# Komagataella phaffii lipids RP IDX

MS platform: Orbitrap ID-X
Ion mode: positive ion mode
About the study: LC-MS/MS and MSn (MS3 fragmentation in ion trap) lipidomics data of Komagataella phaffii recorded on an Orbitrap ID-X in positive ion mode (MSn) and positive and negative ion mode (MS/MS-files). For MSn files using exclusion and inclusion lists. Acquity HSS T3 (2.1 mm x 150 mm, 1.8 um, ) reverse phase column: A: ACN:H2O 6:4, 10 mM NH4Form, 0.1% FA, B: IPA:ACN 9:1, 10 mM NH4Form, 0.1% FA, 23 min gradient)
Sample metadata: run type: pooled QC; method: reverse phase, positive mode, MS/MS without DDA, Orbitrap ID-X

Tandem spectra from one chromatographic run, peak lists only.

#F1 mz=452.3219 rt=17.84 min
317.197 100
435.297 67
239.149 62
145.122 38
452.326 27
217.108 26
163.133 26
147.112 23
273.170 23
255.158 20
147.100 19
435.363 18
265.831 15
442.082 13

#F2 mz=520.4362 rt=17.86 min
74.096 100
147.111 10
147.098 7
202.078 2

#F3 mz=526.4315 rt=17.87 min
327.202 100
526.433 82
509.407 22
361.169 15
399.654 14
249.196 13
107.935 13
202.078 4

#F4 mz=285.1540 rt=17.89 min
243.107 100
201.060 98
159.013 67
241.092 27
285.155 18
80.948 14
116.966 13
68.048 8
202.078 2

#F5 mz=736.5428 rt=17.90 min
414.011 100
147.106 93
149.190 80
144.885 73
119.900 62
202.078 28

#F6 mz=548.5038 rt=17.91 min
419.353 100
475.416 78
167.070 12
546.618 7
527.615 6
85.105 6
202.078 2

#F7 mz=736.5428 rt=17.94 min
736.544 100
372.334 6
148.850 6
119.015 5
110.006 4
100.943 4
202.078 2

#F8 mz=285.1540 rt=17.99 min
243.107 100
201.060 92
159.013 60
285.155 21
147.104 15
80.948 15
116.966 13
241.091 12
281.228 7
130.824 6

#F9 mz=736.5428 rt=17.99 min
736.545 100
147.101 6
186.849 6
147.116 5
202.078 2

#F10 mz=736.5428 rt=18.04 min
736.544 100
147.109 11
495.144 7
147.096 7
109.140 5
202.078 2

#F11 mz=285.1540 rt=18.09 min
243.107 100
201.060 80
159.013 79
80.947 19
285.154 18
116.966 15
241.092 12
163.943 7
72.087 7
202.078 2

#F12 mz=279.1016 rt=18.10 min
195.080 100
223.075 88
167.085 79
149.023 26
164.103 20
233.061 20
147.102 18
202.078 4

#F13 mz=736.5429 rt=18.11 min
147.106 100
491.931 93
531.040 85
681.236 83
521.989 80
313.301 79
374.898 78
545.847 77
483.498 75
118.853 63
93.100 38
202.078 26

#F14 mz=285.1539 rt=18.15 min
243.107 100
201.060 82
159.013 72
285.156 18
241.092 15
116.966 13
147.093 11
80.948 10
147.106 9
147.119 6
184.198 6
92.995 6
239.133 5

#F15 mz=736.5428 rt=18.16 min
196.028 100
147.155 99
185.914 96
99.881 60
202.078 38

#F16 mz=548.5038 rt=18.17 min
419.353 100
475.416 86
167.070 14
149.059 12
532.003 8
179.985 7
270.151 7
129.028 6
202.078 2

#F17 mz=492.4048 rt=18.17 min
74.096 100
147.112 9
143.063 8
202.078 2

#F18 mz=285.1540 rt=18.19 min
243.107 100
201.060 82
159.013 61
285.154 23
80.947 20
241.092 19
116.966 16
147.105 15
147.118 8
213.825 7
213.848 7
228.003 7

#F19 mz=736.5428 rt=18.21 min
340.233 100
450.958 89
439.737 78
300.070 77
371.203 73
359.887 71
202.078 24

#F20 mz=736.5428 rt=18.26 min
727.414 100
149.902 68
115.862 63
124.135 62
109.964 55
202.078 29

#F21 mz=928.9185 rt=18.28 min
928.921 100
855.827 54
147.110 26
147.097 24
710.601 16
395.882 14
247.143 13
119.847 9
94.890 6
202.078 4

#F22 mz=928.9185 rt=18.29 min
98.984 100
147.102 100
264.057 70
800.006 70
773.522 66
315.198 59
262.911 58
238.744 58
131.065 51
202.078 18

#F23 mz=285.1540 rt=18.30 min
243.107 100
201.060 99
159.013 77
285.155 25
241.090 24
80.948 22
116.966 19
147.109 13
147.097 9
123.956 8
128.056 7
202.078 2

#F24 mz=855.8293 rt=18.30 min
98.984 100
746.987 9
147.107 8
287.859 7
258.953 7
147.093 7
613.253 7
109.940 4

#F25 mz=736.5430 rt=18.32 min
147.098 100
406.982 99
147.110 88
98.049 58
202.078 34

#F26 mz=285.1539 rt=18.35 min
243.107 100
201.060 89
159.013 64
80.947 24
285.154 19
116.966 19
241.091 15
147.098 12
147.111 8
90.976 7
202.078 2

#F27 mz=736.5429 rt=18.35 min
147.104 100
532.531 57
253.972 45
147.116 44
287.075 43
104.057 30
202.078 13

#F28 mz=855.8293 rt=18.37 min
98.984 100
147.102 41
407.939 37
474.469 34
336.785 33
549.193 32
233.248 32
147.116 30
132.926 26
115.886 26
93.949 16
202.078 9

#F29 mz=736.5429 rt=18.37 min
566.734 100
533.824 100
147.102 82
108.907 60
121.157 57
95.949 47
101.054 45
202.078 25

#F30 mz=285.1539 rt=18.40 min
243.107 100
201.060 71
159.013 63
80.947 23
285.154 20
241.092 19
116.966 14
147.103 11
179.888 7
202.078 2

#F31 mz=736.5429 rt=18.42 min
695.411 100
147.097 90
234.072 89
149.071 81
289.133 78
137.866 67
172.932 64
202.078 27

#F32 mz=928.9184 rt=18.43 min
268.857 100
398.248 100
143.070 90
178.135 78
144.102 76
202.078 26

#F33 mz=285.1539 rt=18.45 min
201.060 100
243.107 96
159.013 63
80.947 30
241.091 22
285.153 19
116.966 17
147.106 12
131.847 8
128.971 7
63.923 7
166.158 7

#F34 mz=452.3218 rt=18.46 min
317.196 100
239.149 86
435.297 70
452.324 43
145.122 41
435.360 30
163.134 27
273.170 26
135.869 18
283.118 17
360.161 16
94.089 16
255.160 15
75.973 15

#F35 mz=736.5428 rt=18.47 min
147.113 100
204.793 95
147.100 90
202.078 25

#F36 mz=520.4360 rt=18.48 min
74.096 100
147.092 9
147.104 9

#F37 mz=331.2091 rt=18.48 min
331.210 100
98.984 12
218.045 7
156.893 6
60.887 6
202.078 2

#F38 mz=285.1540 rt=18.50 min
243.107 100
201.060 80
159.013 56
80.947 31
241.092 16
285.155 14
116.966 11
147.101 9
90.977 8
147.113 7
216.923 6
121.048 6
158.964 6
134.941 5

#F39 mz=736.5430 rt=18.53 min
426.687 100
243.137 99
147.098 94
220.223 82
124.071 63
99.866 53
88.117 40
202.078 27

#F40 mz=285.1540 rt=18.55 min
201.060 100
243.107 97
159.013 67
80.948 26
285.155 26
116.966 17
241.091 16
147.104 13
113.070 7
268.054 7

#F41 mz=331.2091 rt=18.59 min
331.210 100
98.984 10
74.096 8
219.889 8
129.900 7
81.934 6
286.158 6
202.078 2

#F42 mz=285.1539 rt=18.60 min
243.107 100
201.060 86
159.013 69
80.948 25
241.092 21
285.154 21
116.966 15
202.078 2

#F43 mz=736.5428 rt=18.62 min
702.757 100
732.346 95
160.123 90
258.813 88
195.976 75
137.018 69
202.078 23

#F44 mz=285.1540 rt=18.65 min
243.107 100
201.060 76
159.013 64
80.947 30
241.092 17
116.966 15
285.154 15
147.099 9
147.112 8
90.977 7
146.135 7
169.895 7
171.845 6
202.078 2

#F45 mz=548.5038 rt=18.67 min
419.353 100
475.416 83
167.070 23
147.105 10
432.687 8
147.093 8
149.060 8
324.664 8
415.443 7
90.984 7
81.956 6
202.078 2

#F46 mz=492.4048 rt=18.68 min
74.096 100
256.822 11
258.819 10
202.078 2

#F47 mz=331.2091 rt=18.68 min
331.210 100
98.984 15
296.745 8
147.109 7
108.137 7
117.998 7
70.958 6
309.999 6
202.078 2

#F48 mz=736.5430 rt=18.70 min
736.545 100
498.299 9
302.078 8
151.991 6
202.078 3

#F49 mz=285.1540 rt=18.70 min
243.107 100
201.060 77
159.013 69
80.947 33
116.966 25
285.154 19
241.090 17
90.976 12
147.111 10
115.836 6

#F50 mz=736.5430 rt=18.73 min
611.879 100
470.164 96
732.455 90
722.008 88
228.055 73
169.903 71
147.105 70
181.930 69
154.024 66
114.023 57
202.078 23

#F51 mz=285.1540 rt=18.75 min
243.107 100
201.060 80
159.013 64
80.947 30
241.091 18
285.155 18
147.105 14
116.966 11
90.977 10
87.010 7
147.093 7
158.964 7
61.008 6
211.152 6

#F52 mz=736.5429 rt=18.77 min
385.397 100
147.098 96
147.111 88
275.292 88
165.986 74
96.951 49
202.078 31

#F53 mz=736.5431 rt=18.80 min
736.544 100
147.109 8
542.946 7
644.638 7
484.434 7
230.880 7
192.930 6
103.975 4
202.078 2

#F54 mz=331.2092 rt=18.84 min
331.210 100
98.984 11
74.096 10
202.078 2

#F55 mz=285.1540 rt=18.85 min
243.107 100
201.060 82
159.013 69
80.948 32
285.154 18
90.976 16
116.966 14
241.093 12
147.111 11
147.099 11
241.225 6

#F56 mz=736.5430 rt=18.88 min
663.549 100
586.123 93
708.254 90
253.116 75
134.153 62
128.036 61
141.880 56
143.133 54
202.078 23

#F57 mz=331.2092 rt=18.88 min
331.210 100
147.112 8
147.099 7
159.017 5
202.078 2

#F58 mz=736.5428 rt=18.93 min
173.440 100
647.022 25
246.646 21
139.318 16
95.920 14
89.138 10
88.730 10
202.078 7

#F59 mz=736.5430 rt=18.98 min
147.104 100
355.819 94
115.096 62
118.854 56
101.086 53
202.078 24

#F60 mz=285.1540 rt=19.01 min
243.107 100
201.060 72
159.013 54
80.947 31
116.966 18
241.091 14
90.976 13
285.155 11
243.082 9
147.103 9
158.964 7
134.044 6
